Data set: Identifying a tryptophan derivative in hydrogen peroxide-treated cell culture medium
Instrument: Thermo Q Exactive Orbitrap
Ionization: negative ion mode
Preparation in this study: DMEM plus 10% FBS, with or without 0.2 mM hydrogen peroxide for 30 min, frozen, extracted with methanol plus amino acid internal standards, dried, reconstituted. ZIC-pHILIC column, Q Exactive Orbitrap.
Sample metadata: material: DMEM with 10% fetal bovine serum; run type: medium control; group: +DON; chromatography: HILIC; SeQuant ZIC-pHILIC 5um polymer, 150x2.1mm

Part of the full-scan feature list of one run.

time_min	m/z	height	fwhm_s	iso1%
24.36	312.9019	6.0e4	6	-
24.36	98.9657	4.8e4	20	-
24.36	226.9363	4.3e4	6	-
24.40	246.9296	1.6e5	50	-
24.40	306.9218	5.0e4	8	-
24.40	286.9224	4.1e4	8	-
24.43	266.9291	1.3e5	30	-
24.43	158.9336	1.1e5	17	-
24.43	180.9255	1.0e5	30	-
24.43	394.8510	9.4e4	44	-
24.43	292.9084	7.4e4	49	-
24.43	312.8873	6.9e4	8	-
24.43	131.3100	6.3e4	39	-
24.43	310.8776	6.1e4	14	-
24.47	379.8740	1.4e5	10	-
24.47	238.9126	1.2e5	28	-
24.47	250.9202	1.2e5	39	-
24.47	80.9641	1.1e5	148	-
24.47	184.9210	1.0e5	27	-
24.47	82.9734	8.2e4	10	-
24.47	372.8933	7.1e4	16	-
24.47	352.8941	6.4e4	10	-
24.47	157.1300	6.1e4	8	-
24.50	311.8914	1.8e5	38	-
24.50	397.8596	1.7e5	32	-
24.50	186.9715	1.5e5	39	-
24.50	114.9352	1.5e5	90	-
24.50	303.9090	1.3e5	17	-
24.50	366.8844	1.3e5	27	-
24.50	399.8704	1.1e5	34	-
24.50	332.9011	1.1e5	16	-
24.50	121.8809	9.5e4	32	-
24.50	85.4530	9.0e4	8	-
24.50	385.8661	8.9e4	27	-
24.50	140.9466	5.7e4	13	-
24.54	353.5419	1.4e5	22	-
24.54	373.8848	1.2e5	21	-
24.54	100.5625	8.0e4	10	-
24.54	69.7858	7.4e4	21	-
24.54	418.8515	7.2e4	10	-
24.54	556.2382	7.2e4	26	-
24.57	421.3795	1.8e5	21	67
24.57	619.8431	1.8e5	19	-
24.57	143.9904	1.7e5	24	-
24.57	326.4056	1.6e5	20	-
24.57	758.7806	1.6e5	23	-
24.57	798.7999	1.5e5	16	-
24.57	628.5147	1.4e5	23	-
24.57	558.3436	1.3e5	8	-
24.57	346.8883	1.2e5	27	-
24.57	463.3705	1.2e5	17	-
24.57	258.9091	1.1e5	38	-
24.57	527.3311	1.1e5	23	-
24.57	184.9219	1.1e5	33	-
24.57	283.9063	1.0e5	38	-
24.57	787.8099	9.9e4	19	-
24.57	547.3533	9.5e4	25	78
24.57	186.9986	9.4e4	21	-
24.57	133.8858	8.9e4	25	-
24.57	600.3364	8.8e4	20	-
24.57	472.8401	8.7e4	25	-
24.57	194.6462	7.5e4	30	-
24.57	505.8354	7.3e4	28	-
24.57	69.8357	7.3e4	26	-
24.57	79.9977	7.2e4	29	-
24.57	142.9814	6.9e4	31	-
24.57	419.8674	6.6e4	26	-
24.57	78.2932	6.6e4	21	-
24.57	158.9432	6.5e4	26	-
24.57	408.8550	6.3e4	23	-
24.57	79.6065	6.1e4	24	-
24.57	79.9392	5.2e4	17	-
24.61	261.9177	1.8e5	20	-
24.61	580.3262	1.8e5	12	-
24.61	144.9428	1.7e5	27	-
24.61	648.1194	1.6e5	23	-
24.61	311.9302	1.6e5	10	-
24.61	441.8899	1.6e5	29	-
24.61	68.6006	1.5e5	19	-
24.61	813.7368	1.4e5	18	-
24.61	163.0726	1.4e5	24	-
24.61	838.0582	1.3e5	19	-
24.61	368.3967	1.3e5	27	54
24.61	905.0603	1.3e5	27	-
24.61	527.8448	1.2e5	18	-
24.61	296.9193	1.2e5	21	-
24.61	895.3713	1.1e5	14	-
24.61	162.8459	1.1e5	22	-
24.61	745.8183	1.1e5	21	-
24.61	682.1248	1.1e5	14	-
24.61	134.5944	1.1e5	27	-
24.61	716.1329	1.1e5	14	-
24.61	91.4158	1.0e5	24	-
24.61	81.9899	9.4e4	25	-
24.61	703.5154	9.0e4	24	-
24.61	268.8440	9.0e4	22	-
24.61	78.4871	8.7e4	26	-
24.61	201.3347	8.6e4	27	-
24.61	124.0533	8.6e4	26	-
24.61	157.1297	8.5e4	22	-
